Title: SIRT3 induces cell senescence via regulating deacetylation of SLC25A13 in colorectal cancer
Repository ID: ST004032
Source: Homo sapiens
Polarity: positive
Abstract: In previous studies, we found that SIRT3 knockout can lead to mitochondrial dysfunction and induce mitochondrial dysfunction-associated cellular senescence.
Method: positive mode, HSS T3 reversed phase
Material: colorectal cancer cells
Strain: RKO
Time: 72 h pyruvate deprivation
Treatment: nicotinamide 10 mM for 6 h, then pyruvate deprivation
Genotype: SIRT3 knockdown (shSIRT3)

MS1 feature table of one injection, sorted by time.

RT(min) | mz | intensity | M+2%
3.31 | 217.9498 | 4.1e5 | -
3.33 | 136.0751 | 2.1e6 | -
3.33 | 121.0645 | 1.4e6 | -
3.33 | 304.1123 | 3.3e5 | -
3.34 | 102.0913 | 3.4e6 | -
3.34 | 503.9238 | 5.0e5 | -
3.34 | 302.1093 | 3.6e5 | -
3.36 | 405.0072 | 1.2e6 | -
3.36 | 235.9601 | 6.7e5 | -
3.36 | 143.9584 | 5.2e5 | -
3.37 | 87.1000 | 4.4e6 | -
3.37 | 138.0542 | 3.8e6 | -
3.37 | 660.9964 | 2.3e6 | -
3.39 | 366.0945 | 2.8e6 | -
3.39 | 322.0751 | 3.3e5 | -
3.40 | 349.0524 | 2.2e6 | -
3.40 | 136.0611 | 2.0e6 | -
3.40 | 132.0947 | 7.3e5 | -
3.40 | 625.1117 | 7.1e5 | -
3.40 | 552.1577 | 6.5e5 | -
3.40 | 437.1312 | 5.1e5 | -
3.40 | 96.8413 | 3.8e5 | -
3.42 | 230.0648 | 4.8e5 | -
3.42 | 265.2512 | 3.0e5 | -
3.43 | 119.0351 | 4.2e5 | -
3.43 | 262.1272 | 4.1e5 | -
3.45 | 202.1791 | 2.7e6 | -
3.45 | 124.0389 | 1.9e6 | -
3.45 | 132.0922 | 5.1e5 | -
3.45 | 418.3136 | 3.8e5 | -
3.45 | 132.1128 | 3.7e5 | -
3.45 | 153.0651 | 3.3e5 | -
3.45 | 269.1359 | 3.1e5 | -
3.45 | 706.0612 | 3.1e5 | -
3.45 | 175.1069 | 3.1e5 | -
3.46 | 146.0522 | 7.3e5 | -
3.48 | 138.0542 | 3.8e6 | -
3.48 | 87.0806 | 2.9e6 | -
3.48 | 85.0843 | 2.1e6 | -
3.48 | 97.0284 | 1.6e6 | -
3.48 | 662.0016 | 9.9e5 | -
3.48 | 115.0751 | 9.3e5 | -
3.48 | 87.0936 | 5.1e5 | -
3.48 | 215.1379 | 3.8e5 | -
3.48 | 145.0682 | 3.4e5 | -
3.48 | 575.9440 | 3.2e5 | -
3.49 | 630.0671 | 3.3e6 | -
3.49 | 572.0644 | 4.1e5 | -
3.51 | 119.0335 | 4.6e5 | -
3.52 | 86.0602 | 2.5e6 | -
3.52 | 126.0545 | 2.3e6 | -
3.52 | 664.0046 | 4.1e5 | -
3.52 | 610.6203 | 3.7e5 | -
3.52 | 416.0125 | 3.5e5 | -
3.52 | 120.9805 | 3.4e5 | -
3.53 | 123.0437 | 5.2e6 | -
3.53 | 102.0549 | 3.4e6 | -
3.53 | 108.0443 | 1.3e6 | -
3.53 | 207.9655 | 3.8e5 | -
3.53 | 190.1065 | 3.2e5 | -
3.53 | 218.9576 | 3.1e5 | -
3.55 | 147.0433 | 2.3e6 | -
3.55 | 182.0720 | 4.2e5 | -
3.55 | 139.0577 | 3.6e5 | -
3.56 | 87.1000 | 4.7e6 | -
3.56 | 470.1415 | 2.5e6 | -
3.56 | 187.0786 | 4.2e5 | -
3.58 | 109.0283 | 8.1e5 | -
3.59 | 85.0286 | 3.1e6 | -
3.59 | 77.0389 | 3.4e5 | -
3.61 | 186.0752 | 3.7e6 | -
3.61 | 190.0701 | 9.3e5 | -
3.61 | 321.1640 | 8.3e5 | -
3.62 | 81.0701 | 5.3e6 | -
3.62 | 132.0960 | 3.0e6 | -
3.62 | 132.0651 | 2.0e6 | -
3.62 | 206.0472 | 5.5e5 | -
3.64 | 233.1119 | 2.0e6 | -
3.64 | 132.1111 | 5.1e5 | -
3.65 | 250.0368 | 3.1e5 | -
3.67 | 102.0913 | 3.5e6 | -
3.67 | 126.0657 | 3.5e6 | -
3.67 | 100.0393 | 1.5e6 | -
3.67 | 91.0575 | 1.1e6 | -
3.67 | 167.0690 | 6.8e5 | -
3.67 | 229.1535 | 3.1e5 | -
3.68 | 297.1654 | 8.9e5 | -
3.68 | 423.1712 | 7.6e5 | -
3.68 | 188.0535 | 3.1e5 | -
3.70 | 441.1344 | 1.0e6 | -
3.70 | 331.1358 | 6.2e5 | -
3.70 | 394.1449 | 4.6e5 | -
3.70 | 347.1444 | 4.0e5 | -
3.71 | 258.1071 | 5.0e6 | -
3.71 | 91.0543 | 3.1e6 | -
3.71 | 86.0708 | 3.2e5 | -
3.73 | 150.0766 | 9.7e5 | -
3.73 | 254.5877 | 4.1e5 | -
3.73 | 345.1120 | 3.5e5 | -
3.73 | 75.0317 | 3.1e5 | -
